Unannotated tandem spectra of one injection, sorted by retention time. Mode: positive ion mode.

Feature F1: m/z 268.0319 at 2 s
  '268.032','8'
  '205.091','3'
  '204.088','46'
  '173.120','6'
  '172.116','96'
  '130.069','2'
  '128.144','4'
  '117.057','3'
  '116.053','100'
  '109.102','2'
  '98.985','1'
  '95.086','2'
  '89.043','5'
  '81.071','2'
  '71.086','3'
  '59.991','19'
  '59.050','1'
  '58.074','1'
  '57.071','44'
  '55.055','3'

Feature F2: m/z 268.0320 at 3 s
  '268.033','9'
  '205.091','3'
  '204.088','44'
  '173.120','5'
  '172.116','88'
  '130.069','3'
  '128.144','3'
  '118.069','1'
  '117.057','3'
  '116.053','100'
  '98.985','2'
  '95.086','3'
  '89.043','7'
  '85.102','1'
  '81.071','3'
  '71.086','3'
  '69.071','2'
  '59.991','18'
  '58.074','1'
  '57.071','47'
  '55.055','4'

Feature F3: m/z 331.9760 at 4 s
  '268.032','19'
  '237.063','2'
  '236.060','34'
  '204.088','33'
  '173.119','4'
  '172.116','100'
  '166.986','9'
  '128.144','2'
  '116.053','48'
  '98.985','4'
  '89.043','4'
  '59.991','9'
  '57.071','14'
  '55.055','2'

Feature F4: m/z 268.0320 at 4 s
  '268.032','11'
  '205.091','4'
  '204.088','49'
  '187.100','1'
  '173.120','7'
  '172.116','99'
  '128.144','3'
  '117.056','1'
  '116.053','100'
  '109.102','1'
  '98.985','1'
  '95.086','2'
  '89.043','5'
  '86.097','1'
  '81.071','2'
  '71.086','4'
  '69.071','2'
  '59.991','20'
  '57.071','47'
  '55.055','4'

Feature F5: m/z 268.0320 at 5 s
  '268.033','9'
  '205.091','3'
  '204.088','46'
  '173.120','5'
  '172.116','94'
  '130.069','1'
  '128.144','1'
  '117.057','3'
  '116.053','100'
  '109.102','1'
  '98.985','1'
  '95.086','3'
  '89.043','8'
  '83.086','1'
  '81.071','2'
  '71.086','3'
  '69.071','1'
  '67.055','1'
  '59.991','19'
  '58.074','1'
  '57.071','47'
  '55.055','4'

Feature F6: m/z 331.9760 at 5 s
  '268.032','19'
  '237.063','3'
  '236.060','36'
  '205.091','1'
  '204.088','33'
  '173.120','5'
  '172.116','100'
  '166.986','8'
  '130.069','1'
  '128.144','2'
  '117.057','2'
  '116.053','52'
  '108.045','1'
  '98.985','5'
  '89.043','3'
  '59.991','8'
  '57.071','18'
  '55.055','1'

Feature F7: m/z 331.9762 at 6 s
  '268.032','17'
  '237.062','1'
  '236.060','35'
  '205.091','2'
  '204.088','36'
  '173.119','6'
  '172.116','100'
  '166.986','9'
  '128.144','2'
  '117.056','2'
  '116.053','50'
  '108.045','2'
  '98.985','6'
  '89.043','5'
  '59.991','8'
  '57.071','15'

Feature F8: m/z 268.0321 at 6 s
  '268.032','10'
  '205.091','4'
  '204.088','47'
  '187.100','1'
  '173.119','7'
  '172.116','95'
  '130.069','2'
  '128.144','4'
  '117.057','3'
  '116.053','100'
  '109.102','3'
  '98.985','1'
  '95.086','4'
  '89.043','7'
  '85.102','1'
  '81.071','2'
  '71.086','3'
  '69.071','1'
  '59.991','20'
  '59.050','3'
  '57.071','50'
  '55.055','4'

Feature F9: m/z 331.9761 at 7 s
  '269.034','1'
  '268.032','15'
  '237.062','1'
  '236.060','30'
  '205.092','3'
  '204.088','31'
  '173.119','6'
  '172.116','100'
  '166.986','12'
  '128.144','1'
  '116.053','50'
  '98.985','6'
  '89.043','4'
  '59.991','9'
  '57.071','18'
  '55.055','1'

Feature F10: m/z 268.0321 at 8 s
  '268.033','8'
  '205.091','2'
  '204.088','42'
  '187.100','3'
  '173.120','5'
  '172.116','87'
  '128.144','3'
  '117.057','1'
  '116.053','100'
  '95.086','4'
  '89.043','4'
  '85.102','2'
  '83.086','1'
  '81.071','3'
  '71.086','3'
  '67.055','1'
  '59.991','19'
  '59.050','1'
  '57.071','48'
  '55.055','4'

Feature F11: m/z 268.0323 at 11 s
  '268.032','8'
  '205.091','4'
  '204.088','43'
  '187.100','4'
  '173.120','5'
  '172.116','94'
  '128.144','4'
  '117.057','2'
  '116.053','100'
  '98.985','1'
  '95.087','3'
  '89.043','6'
  '83.086','2'
  '81.071','2'
  '71.086','3'
  '59.991','18'
  '57.071','42'
  '55.055','3'

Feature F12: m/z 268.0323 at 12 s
  '268.032','8'
  '205.091','3'
  '204.088','46'
  '187.100','1'
  '173.119','4'
  '172.116','90'
  '130.069','1'
  '128.144','3'
  '117.057','1'
  '116.054','100'
  '109.102','1'
  '97.102','1'
  '95.086','3'
  '89.043','6'
  '85.102','1'
  '83.086','3'
  '81.071','3'
  '71.086','3'
  '69.071','1'
  '59.991','20'
  '57.071','49'
  '55.055','4'

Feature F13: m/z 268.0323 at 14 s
  '268.032','9'
  '205.091','3'
  '204.088','46'
  '187.100','2'
  '173.120','5'
  '172.116','85'
  '130.069','2'
  '128.144','2'
  '117.057','3'
  '116.054','100'
  '109.102','2'
  '95.086','5'
  '89.043','6'
  '85.102','3'
  '83.086','2'
  '81.071','3'
  '71.086','4'
  '69.071','3'
  '67.055','2'
  '59.991','20'
  '57.071','47'
  '55.055','3'

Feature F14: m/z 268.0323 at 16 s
  '268.032','9'
  '205.091','2'
  '204.088','43'
  '187.100','3'
  '173.120','5'
  '172.116','94'
  '130.069','2'
  '128.144','3'
  '118.069','1'
  '117.057','3'
  '116.053','100'
  '98.985','3'
  '95.086','3'
  '89.043','6'
  '85.102','2'
  '83.087','2'
  '81.071','2'
  '71.086','4'
  '69.071','2'
  '59.991','19'
  '57.071','42'
  '55.055','4'

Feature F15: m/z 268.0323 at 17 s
  '268.032','8'
  '205.092','3'
  '204.088','45'
  '187.100','2'
  '173.119','6'
  '172.116','90'
  '128.144','3'
  '117.056','3'
  '116.053','100'
  '109.102','2'
  '98.985','3'
  '97.102','1'
  '95.086','4'
  '89.043','6'
  '85.102','3'
  '83.086','2'
  '81.071','3'
  '71.086','5'
  '69.071','1'
  '59.991','18'
  '57.071','43'
  '55.055','4'

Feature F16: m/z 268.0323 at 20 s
  '268.032','8'
  '205.092','2'
  '204.088','43'
  '187.100','3'
  '173.120','6'
  '172.116','90'
  '130.069','2'
  '128.144','4'
  '117.057','2'
  '116.053','100'
  '109.102','2'
  '98.985','3'
  '97.102','2'
  '95.086','4'
  '89.043','6'
  '81.071','3'
  '71.086','4'
  '69.071','2'
  '67.055','2'
  '59.991','20'
  '57.071','49'
  '55.055','5'

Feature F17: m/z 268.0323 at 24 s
  '268.033','9'
  '205.092','4'
  '204.088','41'
  '187.099','3'
  '173.119','5'
  '172.116','97'
  '130.069','2'
  '128.144','3'
  '117.057','3'
  '116.053','100'
  '109.102','2'
  '98.985','3'
  '95.087','3'
  '89.043','5'
  '83.086','2'
  '81.071','2'
  '71.086','4'
  '69.071','2'
  '67.055','2'
  '59.991','19'
  '57.071','47'
  '55.055','3'

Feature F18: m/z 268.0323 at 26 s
  '268.033','10'
  '205.091','3'
  '204.088','46'
  '187.099','4'
  '173.119','4'
  '172.116','100'
  '172.076','2'
  '130.069','3'
  '128.144','3'
  '117.057','3'
  '116.053','93'
  '98.985','2'
  '95.087','3'
  '89.043','7'
  '83.086','2'
  '81.071','3'
  '71.086','3'
  '67.055','2'
  '59.991','18'
  '59.050','2'
  '57.071','42'
  '55.055','3'

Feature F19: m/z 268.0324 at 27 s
  '268.034','8'
  '205.091','3'
  '204.088','46'
  '187.100','3'
  '173.119','6'
  '172.116','90'
  '130.069','2'
  '128.144','3'
  '117.057','3'
  '116.053','100'
  '98.985','3'
  '95.086','4'
  '89.043','7'
  '85.102','3'
  '83.086','2'
  '81.070','3'
  '71.086','4'
  '67.055','1'
  '59.991','19'
  '58.074','1'
  '57.071','46'
  '55.055','4'

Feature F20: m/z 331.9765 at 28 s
  '268.032','17'
  '237.064','2'
  '236.060','29'
  '205.091','1'
  '204.088','30'
  '173.119','5'
  '172.116','100'
  '166.986','32'
  '165.979','1'
  '128.144','1'
  '116.053','51'
  '108.045','1'
  '98.985','8'
  '89.043','4'
  '59.991','9'
  '57.071','16'
  '55.055','2'

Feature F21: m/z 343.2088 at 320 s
  '328.955','3'
  '300.936','2'
  '287.928','24'
  '255.080','3'
  '184.103','4'
  '183.100','100'

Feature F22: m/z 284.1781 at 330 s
  '178.116','1'
  '177.113','3'
  '134.090','5'
  '133.086','27'
  '90.064','10'
  '89.060','100'
  '87.045','2'

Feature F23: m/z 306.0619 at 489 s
  '306.062','64'
  '265.055','8'
  '264.052','100'
  '222.041','4'
  '164.053','10'

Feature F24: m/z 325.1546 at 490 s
  '325.155','100'
  '311.135','3'
  '310.132','26'
  '296.112','3'
  '295.108','27'
  '266.048','2'
  '265.055','6'
  '264.052','7'
  '222.041','1'
  '204.066','3'
  '178.050','1'
  '164.053','1'
  '152.071','2'
  '146.061','1'
  '134.097','1'
  '121.089','2'

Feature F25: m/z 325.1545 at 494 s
  '325.155','100'
  '311.135','3'
  '310.132','28'
  '307.146','1'
  '296.113','3'
  '295.108','26'
  '266.047','3'
  '265.055','8'
  '264.052','9'
  '223.045','1'
  '222.041','1'
  '204.066','3'
  '178.051','1'
  '164.053','1'
  '152.071','4'
  '121.089','2'
  '97.065','1'

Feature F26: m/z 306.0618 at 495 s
  '306.063','75'
  '265.054','8'
  '264.052','100'
  '222.041','4'
  '164.053','11'

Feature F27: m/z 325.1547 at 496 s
  '325.155','100'
  '311.135','3'
  '310.132','26'
  '296.111','3'
  '295.108','25'
  '266.048','2'
  '265.054','8'
  '264.052','8'
  '222.041','1'
  '204.066','3'
  '178.050','1'
  '164.053','1'
  '153.075','1'
  '152.071','6'
  '121.089','2'
  '97.066','1'

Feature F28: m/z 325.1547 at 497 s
  '325.156','100'
  '311.135','4'
  '310.132','28'
  '296.110','3'
  '295.108','26'
  '266.047','3'
  '265.055','9'
  '264.052','9'
  '222.042','1'
  '204.066','3'
  '164.053','1'
  '153.074','1'
  '152.071','8'
  '121.089','2'
  '97.066','1'

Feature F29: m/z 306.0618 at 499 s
  '306.062','73'
  '265.055','11'
  '264.052','100'
  '222.041','3'
  '164.053','9'

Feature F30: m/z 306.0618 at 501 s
  '306.062','70'
  '265.055','9'
  '264.052','100'
  '222.040','3'
  '164.053','10'

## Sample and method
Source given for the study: environmental samples
Sample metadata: method: hydroxyl derivatization
Data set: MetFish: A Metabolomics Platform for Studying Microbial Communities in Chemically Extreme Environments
